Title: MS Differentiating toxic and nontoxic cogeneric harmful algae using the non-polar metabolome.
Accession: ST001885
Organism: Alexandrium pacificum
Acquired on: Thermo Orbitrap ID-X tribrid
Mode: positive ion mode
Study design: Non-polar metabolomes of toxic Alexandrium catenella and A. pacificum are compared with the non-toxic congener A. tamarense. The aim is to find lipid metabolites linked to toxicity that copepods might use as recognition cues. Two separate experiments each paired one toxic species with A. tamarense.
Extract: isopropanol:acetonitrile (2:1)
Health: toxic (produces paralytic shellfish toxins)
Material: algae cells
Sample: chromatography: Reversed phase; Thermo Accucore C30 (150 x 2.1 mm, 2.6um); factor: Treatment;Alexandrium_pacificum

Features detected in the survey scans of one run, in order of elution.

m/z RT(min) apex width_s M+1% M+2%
285.133 0.82 3.8e6 5 - -
329.159 0.82 3.3e6 7 - -
250.144 0.82 3.3e6 3 - -
404.191 0.82 3.2e6 6 - -
314.196 0.82 3.2e6 10 - -
360.165 0.82 3.2e6 4 - -
237.112 0.82 3.1e6 6 - -
243.123 0.82 3.1e6 5 - -
225.112 0.82 2.8e6 7 - -
327.144 0.82 2.5e6 5 - -
316.139 0.82 2.3e6 4 - -
267.123 0.82 2.2e6 7 - -
177.091 0.82 2.1e6 5 - -
391.216 0.82 2.1e6 8 - -
448.218 0.82 2.1e6 8 - -
390.176 0.82 2.0e6 4 - -
370.186 0.82 2.0e6 8 - -
371.170 0.82 1.9e6 6 - -
245.138 0.82 1.7e6 6 - -
300.144 0.82 1.7e6 4 - -
181.086 0.82 1.7e6 6 - -
323.149 0.82 1.7e6 3 - -
241.107 0.82 1.6e6 4 - -
357.154 0.82 1.6e6 3 - -
492.244 0.82 1.6e6 8 - -
217.122 0.82 1.6e6 4 - -
446.202 0.82 1.6e6 7 - -
211.096 0.82 1.5e6 6 - -
392.191 0.82 1.5e6 8 - -
372.165 0.82 1.5e6 5 - -
402.176 0.82 1.4e6 3 - -
458.202 0.82 1.4e6 4 - -
163.112 0.82 1.4e6 6 - -
434.202 0.82 1.4e6 6 - -
219.102 0.82 1.4e6 5 - -
394.243 0.82 1.3e6 3 - -
428.191 0.82 1.1e6 3 - -
502.228 0.82 1.1e6 6 - -
309.133 0.82 1.0e6 6 - -
282.142 0.82 1.0e6 4 - -
532.239 0.82 8.6e5 3 - -
169.086 0.83 4.9e6 8 - -
209.117 0.83 4.4e6 6 - -
378.212 0.83 3.4e6 10 - -
400.197 0.83 3.3e6 7 - -
265.143 0.83 2.9e6 6 - -
490.228 0.83 1.9e6 7 - -
336.217 0.83 1.8e6 5 - -
560.270 0.83 1.7e6 8 - -
263.128 0.83 1.4e6 3 - -
432.186 0.83 1.0e6 4 - -
342.155 0.83 9.5e5 4 - -
221.117 0.84 2.9e6 7 - -
463.273 0.84 1.8e6 17 - -
356.170 0.84 1.6e6 5 - -
456.223 0.84 1.4e6 9 - -
339.144 0.84 1.3e6 3 - -
247.133 0.84 1.0e6 3 - -
488.213 0.84 9.1e5 4 - -
462.233 0.84 4.7e6 7 - -
357.191 0.84 4.7e6 8 23 30
430.207 0.84 3.9e6 7 - -
193.122 0.84 3.8e6 7 - -
272.186 0.84 3.8e6 7 - -
341.159 0.84 3.5e6 6 - -
460.218 0.84 3.4e6 8 - -
386.181 0.84 2.6e6 7 - -
334.222 0.84 2.5e6 6 - -
576.301 0.84 2.5e6 10 - -
504.244 0.84 2.5e6 9 - -
387.201 0.84 2.5e6 6 - -
249.149 0.84 2.4e6 9 - -
385.186 0.84 2.4e6 7 - -
197.117 0.84 2.3e6 6 - -
337.165 0.84 2.2e6 7 - -
373.222 0.84 2.1e6 7 - -
215.128 0.84 2.0e6 7 - -
171.102 0.84 1.9e6 10 - -
173.448 0.84 1.9e6 10 - -
165.091 0.84 1.8e6 9 - -
298.165 0.84 1.7e6 3 - -
246.170 0.84 1.7e6 4 - -
417.248 0.84 1.6e6 7 - -
534.254 0.84 1.5e6 6 - -
466.265 0.84 1.5e6 5 - -
335.189 0.84 1.4e6 4 - -
378.249 0.84 1.4e6 19 - -
536.270 0.84 1.3e6 5 - -
277.143 0.84 1.3e6 4 - -
648.323 0.84 1.3e6 6 - -
207.102 0.84 1.3e6 5 - -
187.112 0.84 1.2e6 3 - -
167.070 0.84 1.2e6 4 - -
354.191 0.84 1.1e6 3 - -
350.181 0.84 1.0e6 4 - -
311.185 0.85 4.9e6 10 - -
488.249 0.85 4.5e6 7 27 -
328.212 0.85 4.4e6 8 - -
343.175 0.85 4.4e6 7 - -
219.138 0.85 4.3e6 5 - -
